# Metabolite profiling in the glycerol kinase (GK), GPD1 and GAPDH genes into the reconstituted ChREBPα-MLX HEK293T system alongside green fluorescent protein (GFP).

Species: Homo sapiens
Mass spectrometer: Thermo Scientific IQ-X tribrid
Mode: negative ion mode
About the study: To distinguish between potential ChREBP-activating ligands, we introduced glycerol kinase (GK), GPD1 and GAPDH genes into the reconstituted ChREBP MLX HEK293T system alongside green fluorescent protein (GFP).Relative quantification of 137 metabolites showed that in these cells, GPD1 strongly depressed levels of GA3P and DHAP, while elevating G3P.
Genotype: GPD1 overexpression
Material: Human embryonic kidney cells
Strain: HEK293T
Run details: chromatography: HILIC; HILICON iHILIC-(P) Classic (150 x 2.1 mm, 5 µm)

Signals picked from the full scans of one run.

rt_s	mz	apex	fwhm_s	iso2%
389	211.001	3.1e6	5	-
389	149.046	2.2e6	6	-
389	316.097	1.9e6	6	-
389	168.078	1.3e6	6	-
389	190.072	7.3e5	6	9
389	252.055	4.5e5	6	-
389	179.056	4.5e5	4	-
389	117.019	4.3e5	6	-
389	216.043	3.9e5	6	-
389	216.088	3.8e5	6	-
389	140.072	3.1e5	4	-
389	144.030	3.0e5	6	-
389	408.162	2.8e5	6	-
389	152.996	2.7e5	6	-
389	173.082	2.5e5	5	-
389	231.099	2.5e5	6	-
389	161.057	2.5e5	5	-
391	89.024	1.1e7	7	1
391	180.067	6.7e6	6	-
391	217.048	4.5e6	6	33
391	378.098	3.4e6	4	4
391	305.045	1.9e6	6	4
391	146.082	6.1e5	7	-
391	94.981	5.5e5	4	-
391	196.074	5.5e5	6	29
391	203.056	4.3e5	6	-
391	87.009	3.9e5	6	-
391	139.985	2.7e5	6	-
394	371.136	1.3e6	6	-
394	370.140	3.2e5	6	-
394	101.024	3.1e5	13	-
395	195.051	1.1e7	7	1
397	181.071	4.0e6	9	1
397	385.116	1.5e6	9	3
397	176.056	9.1e5	7	-
397	384.119	3.8e5	9	-
397	399.095	3.4e5	6	-
398	114.056	2.4e6	18	-
398	280.104	1.2e6	7	-
398	160.061	6.0e5	7	-
398	116.072	3.2e5	24	-
398	211.001	3.1e5	6	-
398	130.051	3.0e5	7	-
398	158.046	2.6e5	7	-
400	308.098	3.1e6	6	2
400	165.019	2.8e6	7	-
400	94.980	1.1e6	10	-
400	121.029	9.2e5	6	-
400	347.103	5.7e5	7	3
400	216.051	2.7e5	14	-
401	205.072	2.9e5	15	-
403	102.056	3.8e5	8	-
407	114.056	1.4e6	6	-
409	231.098	3.1e5	8	-
409	293.081	3.1e5	6	4
410	195.051	2.9e6	8	2
410	215.033	2.0e6	6	34
412	383.100	5.7e5	8	-
417	124.007	3.0e7	9	5
417	249.022	2.6e6	7	8
417	499.051	1.4e6	6	16
417	79.957	1.1e6	6	-
417	94.981	9.0e5	24	-
417	125.011	6.2e5	9	-
417	624.066	5.7e5	6	25
417	749.080	5.0e5	6	31
417	874.095	2.8e5	6	41
418	74.025	1.3e6	6	-
418	118.055	2.6e5	12	42
419	306.100	2.6e5	10	-
421	118.051	1.8e7	10	1
421	74.025	1.7e6	6	-
421	119.054	8.2e5	10	-
422	195.051	4.3e6	7	1
422	298.114	1.0e6	9	3
422	383.100	7.7e5	9	3
424	74.025	1.1e6	6	-
424	231.098	7.3e5	7	1
424	173.045	4.4e5	7	-
425	94.981	7.9e5	9	-
425	334.071	7.3e5	9	3
425	185.057	4.9e5	8	-
430	215.033	2.7e6	18	33
430	367.105	1.0e6	14	3
430	366.109	2.5e5	14	-
431	270.065	9.3e5	8	4
431	128.035	7.5e5	6	-
431	113.024	4.8e5	15	-
431	150.023	3.8e5	8	-
433	118.051	2.7e6	6	-
433	307.114	1.8e6	8	7
433	187.072	5.8e5	8	-
433	179.056	3.6e5	16	2
434	88.040	1.1e6	6	-
434	168.043	7.8e5	10	-
434	253.050	4.9e5	9	4
436	89.024	7.6e6	16	-
436	191.056	5.6e5	10	-
437	286.060	1.2e7	6	4
437	130.051	1.8e6	9	-
437	166.018	1.7e6	6	3
437	116.035	1.2e6	9	-
437	236.077	9.1e5	10	2
437	147.030	3.0e5	16	-
439	154.062	6.0e6	9	1
439	94.981	1.9e6	38	-
440	88.040	3.2e7	6	1
440	89.044	1.4e6	10	-
442	161.045	6.6e6	7	1
442	218.067	6.3e6	7	1
442	664.117	1.6e6	9	7
442	99.045	1.0e6	7	-
443	88.040	3.5e7	10	1
443	131.035	5.4e5	9	-
445	130.062	5.5e6	9	-
445	152.002	8.5e5	9	4
446	88.040	1.9e7	6	-
446	387.165	2.7e6	6	3
448	108.012	2.6e6	9	4
448	365.115	6.5e5	6	-
448	242.080	4.4e5	9	-
448	292.072	2.5e5	9	-
449	89.024	7.4e6	7	-
449	171.006	5.6e6	7	1
449	318.096	1.6e6	7	2
449	110.985	1.3e6	7	-
449	78.959	1.3e6	7	-
449	346.056	1.0e6	9	2
449	127.051	9.2e5	4	-
449	175.025	9.0e5	7	15
449	563.179	8.4e5	7	4
449	256.095	7.0e5	7	-
449	197.022	6.2e5	7	-
449	71.014	5.8e5	7	-
450	144.067	1.1e6	14	-
450	870.263	6.9e5	6	15
450	115.004	3.9e5	7	-
450	653.139	2.8e5	6	9
452	306.076	6.3e7	9	4
452	188.056	1.4e7	7	1
452	152.535	2.0e6	9	-
452	613.160	1.8e6	6	10
452	170.046	7.8e5	7	-
452	272.089	7.8e5	7	-
452	288.066	5.1e5	7	-
452	275.088	3.6e5	6	-
452	76.519	2.6e5	9	-
456	145.062	2.7e7	10	-
456	128.035	1.2e7	7	1
456	127.051	3.9e6	9	-
456	231.062	2.7e6	7	1
456	131.046	1.5e6	9	-
456	328.058	4.1e5	6	-
456	109.041	4.1e5	10	-
456	113.036	3.5e5	9	-
458	146.046	5.8e7	11	1
458	102.056	6.4e6	10	-
458	315.081	3.7e5	7	-
459	128.035	1.1e7	7	1
459	101.024	2.2e6	4	2
459	331.055	2.8e5	7	-
461	261.073	3.5e6	7	2
461	302.099	8.8e5	7	-
461	120.012	5.2e5	7	-
461	243.062	3.3e5	7	-
461	200.056	3.0e5	7	-
462	145.014	1.4e7	6	1
462	89.024	9.2e6	20	1
462	662.101	9.1e6	7	6
462	540.053	7.1e6	7	4
462	101.024	5.5e6	4	1
462	809.154	2.0e6	6	7
462	118.051	1.9e6	7	-
462	172.025	1.7e6	6	-
462	192.034	1.3e6	7	6
462	112.052	9.0e5	29	-
462	76.970	5.5e5	11	-
462	969.184	4.8e5	6	15
462	130.087	4.0e5	45	-
462	267.072	3.6e5	9	-
462	98.025	3.5e5	14	-
462	116.072	3.5e5	45	-
462	808.170	3.0e5	6	-
462	112.986	2.5e5	41	-
465	121.041	1.1e6	12	3
465	147.030	5.1e5	9	3
466	837.150	2.6e5	7	9
469	174.041	3.4e7	12	1
469	132.030	3.8e6	9	1
469	114.020	2.6e6	12	1
469	130.051	2.4e6	12	1
469	156.030	8.0e5	12	-
469	115.004	7.5e5	10	1
472	74.025	4.3e6	6	1
472	102.056	1.7e6	9	-
472	124.007	7.3e5	6	4
472	160.061	4.9e5	6	-
472	272.054	3.3e5	7	-
472	174.049	3.0e5	12	-
474	104.035	9.8e5	7	-
